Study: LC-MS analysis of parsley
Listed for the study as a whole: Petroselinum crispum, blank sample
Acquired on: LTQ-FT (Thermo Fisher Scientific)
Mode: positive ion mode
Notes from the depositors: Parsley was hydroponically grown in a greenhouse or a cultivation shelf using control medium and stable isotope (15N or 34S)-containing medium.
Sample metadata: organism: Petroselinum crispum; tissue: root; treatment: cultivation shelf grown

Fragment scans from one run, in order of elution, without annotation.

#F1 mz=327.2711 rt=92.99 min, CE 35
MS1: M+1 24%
|m/z|Relative|
|-----|-----|
|95.0501|3|
|97.0402|3|
|109.0664|3|
|111.1381|4|
|116.9684|3|
|123.1481|3|
|128.9440|7|
|130.0750|3|
|131.0990|6|
|141.0654|2|
|143.0595|5|
|145.0394|3|
|154.9961|5|
|157.1734|3|
|169.1471|3|
|183.1125|3|
|197.1117|3|
|199.1169|5|
|211.1223|3|
|213.1000|7|
|214.1581|6|
|227.1035|7|
|228.1748|6|
|243.1379|5|
|244.1873|3|
|249.1801|8|
|250.2588|8|
|268.3194|2|
|281.2926|5|
|282.2586|3|
|291.2390|6|
|292.3381|7|
|299.3506|4|
|300.2519|3|
|309.2784|87|
|310.2609|100|

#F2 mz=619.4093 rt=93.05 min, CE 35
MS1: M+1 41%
|m/z|Relative|
|-----|-----|
|283.1190|3|
|288.2691|7|
|289.2498|5|
|333.2353|3|
|341.2684|3|
|349.3144|3|
|365.3905|3|
|392.3316|3|
|409.3431|53|
|410.3322|100|
|411.3260|16|
|423.3169|9|
|424.4987|35|
|425.4280|63|
|433.3970|3|
|465.5112|5|
|466.4772|7|
|473.3831|4|
|479.4612|3|
|503.2473|3|
|506.5192|4|
|519.5432|4|
|531.4229|4|
|558.5644|4|
|559.4943|7|
|561.6296|3|
|573.3998|4|
|575.6115|4|
|576.6049|14|
|577.6533|3|
|583.5379|9|
|586.5861|7|
|587.5231|3|
|590.5152|7|
|600.6887|30|
|601.5150|41|

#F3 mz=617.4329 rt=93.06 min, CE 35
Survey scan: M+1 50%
|m/z|Relative|
|-----|-----|
|288.2875|7|
|307.2068|3|
|325.3383|2|
|391.2658|2|
|392.3438|4|
|395.2429|2|
|409.3311|100|
|423.4834|21|
|449.4423|2|
|465.4369|6|
|502.3200|3|
|558.5640|3|
|561.2141|2|
|571.3823|3|
|575.5405|10|
|585.5871|6|
|589.6115|5|
|599.5201|10|
|600.5452|3|

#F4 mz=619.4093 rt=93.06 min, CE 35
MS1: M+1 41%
|m/z|Relative|
|-----|-----|
|288.2702|3|
|325.2815|3|
|391.3940|3|
|398.1139|2|
|407.1923|3|
|409.2288|20|
|410.3086|29|
|411.4066|32|
|412.3977|4|
|415.3218|2|
|420.3933|3|
|425.2982|100|
|426.4124|27|
|434.3904|4|
|447.7057|3|
|461.4777|3|
|463.3218|3|
|467.4576|5|
|473.2971|3|
|474.4402|3|
|479.0252|3|
|515.5043|3|
|519.3809|3|
|531.7614|5|
|545.4827|3|
|558.3461|3|
|559.7184|8|
|573.7171|6|
|576.5520|38|
|583.5591|6|
|587.5483|8|
|588.6299|6|
|591.5535|2|
|601.4448|77|
|602.5388|36|
|603.4296|7|

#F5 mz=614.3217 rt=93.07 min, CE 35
|m/z|Relative|
|-----|-----|
|221.1765|9|
|237.2398|11|
|284.1415|8|
|311.1439|11|
|356.2848|13|
|356.9512|22|
|358.0143|11|
|361.1514|13|
|381.2708|14|
|409.2419|9|
|426.3455|13|
|427.1803|14|
|432.0771|8|
|445.3737|8|
|451.5338|9|
|467.1959|9|
|484.3509|8|
|486.2364|11|
|524.8823|11|
|525.7386|9|
|528.5020|14|
|530.6253|13|
|546.5391|24|
|550.5573|14|
|552.9593|13|
|554.5982|9|
|565.5587|12|
|568.3508|9|
|569.5027|24|
|578.7337|23|
|581.2432|11|
|582.5015|13|
|585.2430|12|
|595.4212|100|
|596.6147|75|
|597.4583|11|

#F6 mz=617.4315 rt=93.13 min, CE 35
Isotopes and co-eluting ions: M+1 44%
|m/z|Relative|
|-----|-----|
|307.1362|2|
|392.4144|3|
|409.3048|100|
|423.3788|23|
|449.4194|2|
|463.3844|2|
|465.3184|6|
|485.5308|2|
|502.4414|3|
|571.2625|2|
|575.4887|10|
|582.2551|2|
|585.4294|6|
|589.4807|4|
|598.9209|4|
|599.5783|9|
|600.5274|4|

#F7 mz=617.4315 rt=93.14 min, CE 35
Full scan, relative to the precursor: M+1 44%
|m/z|Relative|
|-----|-----|
|288.2994|6|
|289.2864|9|
|290.1716|3|
|323.3143|3|
|364.3304|3|
|392.3582|3|
|409.3265|59|
|410.3094|100|
|411.3022|16|
|423.4046|14|
|424.4090|28|
|425.3382|54|
|460.9792|3|
|465.4846|5|
|466.4995|7|
|476.9103|3|
|478.1928|3|
|517.9020|4|
|535.5682|3|
|555.4737|3|
|557.4608|4|
|558.6071|3|
|559.4581|7|
|561.5699|4|
|572.5947|3|
|573.5064|4|
|575.1003|5|
|575.8672|3|
|576.6273|14|
|577.6566|5|
|583.5305|8|
|586.6038|10|
|587.4787|3|
|590.7783|8|
|600.6307|24|
|601.4883|40|

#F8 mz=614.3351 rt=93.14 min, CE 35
|m/z|Relative|
|-----|-----|
|227.2573|12|
|237.2054|10|
|260.8004|9|
|311.1182|10|
|357.0644|30|
|358.1782|12|
|359.1135|17|
|369.2976|14|
|397.4459|12|
|399.3599|10|
|407.3600|14|
|423.1981|11|
|426.1712|11|
|444.4070|10|
|451.3337|12|
|481.3738|10|
|482.4435|13|
|483.2230|19|
|486.3606|12|
|491.3964|13|
|521.4021|9|
|538.1497|12|
|539.5643|15|
|547.4905|11|
|553.3383|17|
|555.6033|10|
|564.4062|19|
|567.6898|29|
|570.3405|10|
|578.3007|10|
|582.3753|12|
|585.5728|9|
|595.4968|81|
|596.5025|100|
|597.4279|22|
|605.9703|10|

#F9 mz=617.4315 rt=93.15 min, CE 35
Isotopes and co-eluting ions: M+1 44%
|m/z|Relative|
|-----|-----|
|288.1989|10|
|391.3529|2|
|392.3628|4|
|409.3264|100|
|410.3368|22|
|423.3419|23|
|424.3301|6|
|465.3298|8|
|466.4992|4|
|485.5748|2|
|491.3238|3|
|502.3447|4|
|558.4332|2|
|575.0606|4|
|575.6927|8|
|576.7077|3|
|582.5184|2|
|585.4839|5|
|589.6297|4|
|599.5217|8|
|600.5797|10|
|601.5596|3|

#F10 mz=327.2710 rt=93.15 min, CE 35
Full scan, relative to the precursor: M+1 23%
|m/z|Relative|
|-----|-----|
|95.1076|3|
|97.1054|3|
|110.9847|5|
|117.0094|3|
|128.9822|8|
|131.0422|3|
|137.1496|2|
|141.0861|2|
|142.9866|7|
|155.0326|6|
|156.0570|2|
|169.0648|3|
|183.1000|2|
|184.1340|3|
|198.8630|4|
|213.1591|7|
|214.0918|4|
|227.1514|6|
|228.2168|3|
|249.1267|8|
|250.3024|5|
|281.2406|4|
|282.2378|6|
|291.3329|5|
|292.3581|4|
|299.3252|3|
|309.2655|87|
|310.2650|100|

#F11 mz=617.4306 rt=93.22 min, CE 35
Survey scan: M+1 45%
|m/z|Relative|
|-----|-----|
|288.2941|13|
|307.2496|6|
|339.2319|3|
|391.2441|3|
|392.2595|4|
|409.3333|100|
|423.3827|31|
|449.3138|2|
|465.3599|6|
|487.3959|2|
|502.2847|4|
|557.5162|3|
|558.5183|3|
|575.7164|11|
|581.3672|3|
|585.3383|6|
|589.5266|7|
|598.5052|2|
|599.4882|14|
|600.6533|3|

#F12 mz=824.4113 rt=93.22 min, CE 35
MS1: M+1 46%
|m/z|Relative|
|-----|-----|
|340.3368|3|
|385.4335|3|
|403.6669|3|
|471.9451|3|
|490.3834|4|
|499.1581|5|
|512.2148|5|
|514.6686|4|
|530.4839|9|
|532.5021|4|
|548.5770|4|
|556.6107|4|
|565.9388|5|
|566.5484|34|
|613.5659|3|
|628.4052|8|
|646.1061|3|
|649.8211|5|
|657.5385|3|
|659.4559|4|
|668.8032|3|
|677.6954|4|
|695.1638|3|
|703.3421|10|
|705.4656|3|
|731.3948|3|
|749.4261|11|
|751.6826|4|
|762.1257|3|
|762.9031|5|
|778.3043|4|
|788.5233|3|
|793.6893|3|
|804.9819|5|
|805.8820|18|
|806.5804|100|

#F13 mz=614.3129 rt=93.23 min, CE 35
|m/z|Relative|
|-----|-----|
|221.1526|9|
|227.2442|48|
|279.2943|12|
|282.2609|9|
|311.2318|12|
|319.2202|10|
|353.3090|10|
|355.0185|11|
|357.0613|33|
|358.2321|24|
|359.3091|26|
|381.1534|9|
|388.7574|13|
|425.2729|9|
|437.6727|10|
|441.4590|12|
|479.2993|13|
|483.3654|15|
|484.4942|15|
|496.0297|9|
|530.5165|12|
|539.2499|21|
|540.7127|20|
|550.5395|19|
|553.4377|18|
|554.6116|21|
|555.4504|9|
|565.3893|9|
|567.6052|16|
|568.4269|32|
|578.1043|31|
|579.4850|25|
|583.2051|21|
|595.5045|100|
|596.5109|88|
|597.3802|37|

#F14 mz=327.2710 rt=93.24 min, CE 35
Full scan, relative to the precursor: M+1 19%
|m/z|Relative|
|-----|-----|
|94.9898|4|
|97.0225|4|
|109.1028|2|
|111.0707|5|
|129.0275|7|
|129.9848|2|
|130.9904|4|
|137.0392|4|
|141.0135|4|
|143.0737|6|
|156.0339|3|
|157.0807|4|
|168.9657|4|
|183.0461|2|
|199.1678|3|
|213.1989|6|
|214.1449|5|
|227.0360|7|
|228.2146|6|
|249.1637|10|
|250.2263|8|
|267.1774|2|
|268.2655|3|
|281.1686|5|
|282.2740|5|
|291.2751|5|
|292.3260|4|
|299.2979|3|
|300.1197|4|
|309.2520|92|
|310.2686|100|

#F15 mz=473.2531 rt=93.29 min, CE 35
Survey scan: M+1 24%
|m/z|Relative|
|-----|-----|
|159.0446|30|
|191.1324|37|
|193.0276|79|
|199.0701|55|
|203.0540|36|
|213.1374|33|
|217.2001|47|
|224.9322|32|
|227.0984|36|
|243.2222|38|
|245.2154|58|
|247.2645|37|
|269.2301|45|
|273.2917|43|
|286.2598|42|
|296.2409|61|
|297.2110|51|
|311.0942|69|
|314.2693|73|
|315.2627|57|
|325.2748|44|
|329.1661|37|
|335.2573|39|
|339.2576|49|
|340.2866|77|
|353.3256|40|
|363.2573|50|
|367.3098|43|
|381.3556|64|
|392.3315|33|
|403.2804|32|
|421.3677|32|
|426.9436|30|
|441.2529|37|
|454.4149|50|
|455.4221|100|

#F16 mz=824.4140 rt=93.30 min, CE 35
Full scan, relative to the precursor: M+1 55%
|m/z|Relative|
|-----|-----|
|304.1419|2|
|382.3991|2|
|388.3094|3|
|402.4847|2|
|403.2792|2|
|419.4947|2|
|420.4445|2|
|422.3123|2|
|429.3787|2|
|447.4545|2|
|473.3313|3|
|491.5139|4|
|499.3307|8|
|502.3594|2|
|514.4341|3|
|516.4435|4|
|532.5706|6|
|558.5512|2|
|566.3680|50|
|581.5641|4|
|584.3420|3|
|610.6401|3|
|628.5516|3|
|659.7626|3|
|685.4688|3|
|695.5949|4|
|703.0711|6|
|731.6014|6|
|744.7591|6|
|748.9749|2|
|749.8602|4|
|762.6995|10|
|778.8913|3|
|788.5007|3|
|805.4473|8|
|806.5853|100|

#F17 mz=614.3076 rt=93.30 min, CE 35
|m/z|Relative|
|-----|-----|
|227.2586|41|
|236.9312|13|
|281.3359|10|
|283.2578|13|
|332.2531|16|
|333.1466|11|
|356.1371|13|
|358.1775|25|
|365.3752|12|
|367.1780|17|
|415.1633|11|
|423.4946|19|
|425.3590|19|
|441.4333|12|
|442.4991|11|
|463.3188|10|
|483.4254|15|
|516.3966|11|
|525.5353|11|
|530.6582|17|
|538.1329|21|
|539.6196|12|
|540.5025|17|
|549.5245|10|
|553.5199|26|
|554.5483|12|
|555.3891|14|
|567.4111|19|
|568.0817|14|
|568.8848|13|
|578.3284|11|
|581.5507|12|
|582.4323|12|
|595.3860|98|
|596.4781|100|
|597.3619|92|

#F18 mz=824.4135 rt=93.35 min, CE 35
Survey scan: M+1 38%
|m/z|Relative|
|-----|-----|
|276.2639|2|
|291.2329|2|
|318.1662|2|
|388.4122|2|
|403.3037|3|
|420.4791|2|
|435.9768|3|
|466.4881|2|
|471.0790|2|
|488.4314|4|
|491.3412|5|
|499.3996|6|
|514.6181|3|
|516.6691|3|
|532.5706|4|
|548.5707|2|
|558.4543|2|
|566.4321|51|
|610.5435|3|
|628.5598|4|
|677.5547|2|
|703.5068|5|
|731.5336|7|
|749.5110|3|
|762.6108|9|
|763.8239|4|
|778.5953|4|
|788.4085|4|
|805.8145|10|
|806.5211|100|

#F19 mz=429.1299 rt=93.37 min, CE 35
|m/z|Relative|
|-----|-----|
|237.0467|100|
|297.1552|2|
|299.1810|3|
|327.2262|2|
|329.3268|3|
|341.0214|35|
|357.2493|2|
|358.6804|8|
|368.3318|4|
|369.3114|3|
|370.3049|3|
|383.0431|6|
|387.2051|2|
|393.1290|4|
|396.3330|2|
|397.3122|4|
|410.3487|12|
|411.2933|18|

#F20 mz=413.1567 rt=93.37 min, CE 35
|m/z|Relative|
|-----|-----|
|221.1132|100|
|394.3130|5|
|395.4088|7|

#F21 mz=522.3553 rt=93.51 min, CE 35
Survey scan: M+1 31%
|m/z|Relative|
|-----|-----|
|184.1047|26|
|504.4641|100|

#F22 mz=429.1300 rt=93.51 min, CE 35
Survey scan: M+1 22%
|m/z|Relative|
|-----|-----|
|193.2108|3|
|236.9778|100|
|341.0340|21|
|410.2998|5|
|411.3897|11|

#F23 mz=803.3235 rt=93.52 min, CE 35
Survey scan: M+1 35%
|m/z|Relative|
|-----|-----|
|406.2748|12|
|417.2103|21|
|426.3735|14|
|457.1426|17|
|462.3980|12|
|481.4503|14|
|504.7811|16|
|509.4921|20|
|516.5892|17|
|556.5191|12|
|567.4772|13|
|591.2001|16|
|597.7080|13|
|600.2842|21|
|601.5904|12|
|625.4902|20|
|641.4340|20|
|644.8456|23|
|648.5898|21|
|661.3132|26|
|686.7392|12|
|691.3355|13|
|699.5779|12|
|715.7205|18|
|723.7476|16|
|725.7747|16|
|729.7099|16|
|731.5957|13|
|741.8501|20|
|743.6591|44|
|757.6839|30|
|758.9037|27|
|766.5355|20|
|771.7399|14|
|784.7850|100|
|785.7036|79|

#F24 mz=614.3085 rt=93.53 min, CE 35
|m/z|Relative|
|-----|-----|
|227.2467|63|
|255.2814|5|
|287.3497|5|
|295.2657|7|
|322.9081|6|
|339.3887|5|
|353.3057|5|
|357.2537|11|
|358.0964|18|
|359.0963|6|
|367.3787|6|
|369.3568|9|
|425.3479|10|
|483.3320|14|
|484.3971|7|
|493.4247|12|
|499.3981|6|
|504.4603|5|
|505.5338|9|
|525.3839|6|
|527.4654|10|
|533.2086|9|
|553.4744|24|
|555.2932|7|
|557.6413|8|
|565.4881|10|
|567.6620|18|
|568.4692|12|
|577.4411|5|
|578.3938|6|
|581.4451|7|
|583.4650|7|
|595.6016|41|
|596.5940|100|
|597.4204|75|
|605.3530|6|

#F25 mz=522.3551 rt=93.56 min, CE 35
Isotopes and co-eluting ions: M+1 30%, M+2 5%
|m/z|Relative|
|-----|-----|
|184.0147|30|
|504.4244|100|

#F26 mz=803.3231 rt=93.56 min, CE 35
|m/z|Relative|
|-----|-----|
|325.1538|11|
|338.2606|12|
|351.1974|9|
|394.8909|12|
|438.4523|14|
|439.1347|8|
|499.2526|12|
|508.5140|8|
|518.2924|11|
|547.5699|7|
|561.9808|13|
|575.6023|13|
|592.9993|8|
|600.4662|8|
|617.4378|17|
|655.5617|15|
|657.4697|23|
|661.5500|10|
|681.3388|10|
|689.9668|13|
|699.8873|12|
|713.3190|15|
|718.6906|14|
|738.4730|11|
|740.8237|15|
|742.1325|15|
|743.2462|11|
|745.5143|15|
|756.9264|11|
|758.2711|16|
|759.6109|29|
|767.1254|33|
|773.2601|19|
|774.4401|12|
|784.5862|100|
|785.3390|28|

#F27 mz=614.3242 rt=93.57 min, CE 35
|m/z|Relative|
|-----|-----|
|227.1987|67|
|229.1944|8|
|255.1721|7|
|267.0842|8|
|269.2969|8|
|339.3011|11|
|353.3770|10|
|357.1614|18|
|358.1554|11|
|358.9901|22|
|383.2622|7|
|396.7715|8|
|400.3254|11|
|425.4338|11|
|428.3428|10|
|439.4329|7|
|441.1025|11|
|449.2148|9|
|453.7859|8|
|463.1450|8|
|465.2574|11|
|494.6641|7|
|498.5908|8|
|525.4809|9|
|530.6813|7|
|533.4702|9|
|553.4627|13|
|556.1147|8|
|565.3307|9|
|567.7341|24|
|569.0203|14|
|570.1581|8|
|577.6556|9|
|595.4821|71|
|596.4620|100|
|597.3394|86|

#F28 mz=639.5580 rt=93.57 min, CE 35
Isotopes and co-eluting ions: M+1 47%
|m/z|Relative|
|-----|-----|
|190.9695|6|
|205.0603|5|
|263.1970|6|
|264.9833|5|
|287.2874|8|
|310.2662|5|
|353.3287|10|
|359.2204|5|
|369.2825|13|
|371.1777|15|
|387.0362|22|
|389.3458|65|
|406.0768|5|
|406.9425|44|
|412.5009|5|
|455.3217|6|
|467.4461|8|
|497.9254|6|
|498.5998|5|
|509.4921|5|
|513.5673|7|
|551.2530|16|
|551.9644|5|
|579.6355|11|
|581.5417|7|
|593.5011|5|
|595.2645|5|
|602.6248|6|
|603.5038|10|
|604.5001|5|
|607.6423|7|
|609.6177|5|
|611.6201|30|
|620.6062|24|
|621.4869|100|
|622.4582|21|

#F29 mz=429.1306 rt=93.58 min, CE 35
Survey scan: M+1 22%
|m/z|Relative|
|-----|-----|
|236.9775|100|
|238.0384|14|
|341.0423|16|
|342.0626|7|
|411.3706|7|
|412.3869|5|

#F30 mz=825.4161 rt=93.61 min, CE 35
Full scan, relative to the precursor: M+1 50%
|m/z|Relative|
|-----|-----|
|270.0887|2|
|271.1502|100|
|313.2314|4|
|348.1775|2|
|483.2901|2|
|501.5638|2|
|533.6228|2|
|566.4393|3|
|567.4099|8|
|568.3941|18|
|569.4018|2|
|677.2962|4|
|695.3867|80|
|734.6741|2|
|751.5737|2|
|767.3077|2|
|780.4959|2|
|790.9999|3|
|808.4706|19|
|809.5430|9|

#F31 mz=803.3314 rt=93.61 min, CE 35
|m/z|Relative|
|-----|-----|
|353.3937|13|
|357.3829|8|
|365.3920|9|
|394.3399|8|
|458.7587|9|
|475.5096|8|
|476.5408|9|
|527.5365|14|
|543.4782|9|
|557.3090|13|
|579.3323|13|
|588.6393|13|
|589.5429|8|
|626.7477|10|
|632.3115|12|
|640.5230|11|
|661.6219|14|
|687.4846|11|
|689.6226|10|
|690.7112|14|
|700.4347|10|
|703.1164|18|
|711.6130|9|
|715.8143|14|
|717.3750|11|
|728.8615|11|
|733.3221|9|
|741.5699|10|
|745.4208|13|
|757.4887|14|
|759.7858|11|
|771.4493|15|
|772.6992|10|
|775.4240|10|
|784.7248|100|
|785.5983|73|

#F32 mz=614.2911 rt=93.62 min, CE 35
|m/z|Relative|
|-----|-----|
|227.1917|35|
|253.1590|9|
|271.1242|9|
|279.2232|11|
|293.0747|9|
|295.1555|13|
|334.7935|7|
|353.3941|12|
|355.2677|10|
|356.2728|8|
|357.1725|24|
|358.0004|18|
|359.1569|9|
|363.3852|9|
|419.3777|7|
|468.4215|10|
|469.5033|12|
|473.3170|8|
|497.3295|7|
|501.4273|7|
|539.1240|11|
|540.7372|8|
|545.8066|13|
|549.0767|7|
|553.1840|9|
|554.5204|7|
|568.2446|12|
|569.6097|15|
|570.6555|13|
|577.4426|15|
|578.2751|13|
|583.2790|8|
|585.1017|8|
|595.5085|75|
|596.6637|100|
|597.4528|50|

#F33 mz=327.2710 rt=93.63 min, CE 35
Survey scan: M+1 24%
|m/z|Relative|
|-----|-----|
|95.0064|3|
|97.1062|3|
|109.0987|2|
|111.0447|6|
|123.1579|3|
|125.0476|2|
|129.0018|7|
|130.0745|3|
|131.0370|3|
|141.0541|3|
|143.0660|6|
|144.0342|2|
|145.0569|3|
|151.0695|2|
|155.0643|4|
|156.0372|3|
|156.9313|3|
|168.9524|3|
|170.1705|3|
|183.0814|4|
|199.1900|3|
|212.9699|7|
|214.0976|5|
|227.1499|7|
|228.1393|5|
|241.2453|2|
|249.1694|6|
|250.3173|6|
|281.2460|7|
|282.1808|4|
|291.2284|5|
|292.3391|5|
|299.1427|5|
|309.2630|89|
|310.2538|100|

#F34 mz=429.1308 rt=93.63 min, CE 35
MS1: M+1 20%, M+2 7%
|m/z|Relative|
|-----|-----|
|236.9727|100|
|238.0222|10|
|341.0241|16|
|342.1383|9|
|358.7050|3|
|359.8544|3|
|394.7549|2|
|411.3482|12|
|412.3253|6|

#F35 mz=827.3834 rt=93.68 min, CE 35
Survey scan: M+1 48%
|m/z|Relative|
|-----|-----|
|271.0977|100|
|313.2762|3|
|389.4557|3|
|403.2523|3|
|407.3937|2|
|567.4091|4|
|568.3797|6|
|569.4327|2|
|677.3962|7|
|695.3517|60|
|808.5583|12|
|809.5435|6|

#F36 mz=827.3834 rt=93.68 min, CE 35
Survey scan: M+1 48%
|m/z|Relative|
|-----|-----|
|271.1134|100|
|272.1311|12|
|313.1351|3|
|389.4065|3|
|403.2519|3|
|569.6107|2|
|677.3812|6|
|678.4312|4|
|695.3777|62|
|696.4521|26|
|809.6525|6|
|810.5057|4|

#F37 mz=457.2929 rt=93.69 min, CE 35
|m/z|Relative|
|-----|-----|
|201.1422|2|
|211.1811|10|
|229.1645|29|
|247.0797|31|
|389.3091|3|
|397.2767|2|
|407.3512|15|
|421.3268|7|
|425.3578|100|
|439.2820|27|

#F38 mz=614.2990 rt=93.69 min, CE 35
|m/z|Relative|
|-----|-----|
|227.1878|54|
|231.9104|14|
|269.1816|14|
|283.2978|11|
|303.0417|13|
|332.0396|15|
|339.1586|14|
|352.3100|11|
|355.2999|14|
|357.1393|36|
|357.8931|13|
|369.2382|11|
|419.2294|11|
|421.3438|14|
|423.2415|16|
|439.4092|12|
|483.7091|11|
|493.4919|29|
|496.2972|11|
|497.5157|12|
|513.3208|12|
|530.6378|11|
|537.4340|14|
|540.2051|16|
|554.4901|13|
|556.6852|23|
|567.5289|58|
|568.3841|20|
|569.4265|18|
|578.3182|17|
|579.3917|20|
|581.5362|13|
|583.3126|14|
|595.4522|51|
|596.4562|100|
|597.3430|87|

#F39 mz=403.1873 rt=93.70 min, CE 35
|m/z|Relative|
|-----|-----|
|135.0569|16|
|137.0341|8|
|151.0619|18|
|151.9069|14|
|153.0257|56|
|179.0350|12|
|197.0748|9|
|211.0697|10|
|237.1156|10|
|253.1800|8|
|255.1964|19|
|268.9850|9|
|271.1892|13|
|283.3491|42|
|300.8574|10|
|326.2568|7|
|329.2423|21|
|335.0460|18|
|340.3723|16|
|342.3017|8|
|343.2865|19|
|345.3956|9|
|347.3373|9|
|353.2178|7|
|355.8728|6|
|357.1312|26|
|358.3290|10|
|361.3914|12|
|367.3445|8|
|371.2793|8|
|374.3934|7|
|375.4444|11|
|384.3914|30|
|385.2809|100|
|386.2642|21|
|388.1753|14|

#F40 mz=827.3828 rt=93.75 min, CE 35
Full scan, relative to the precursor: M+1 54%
|m/z|Relative|
|-----|-----|
|271.0656|100|
|313.1369|2|
|371.2000|2|
|379.2629|3|
|389.2361|3|
|567.2697|4|
|568.4575|5|
|677.3934|7|
|695.4042|67|
|808.5226|9|
|809.6594|5|
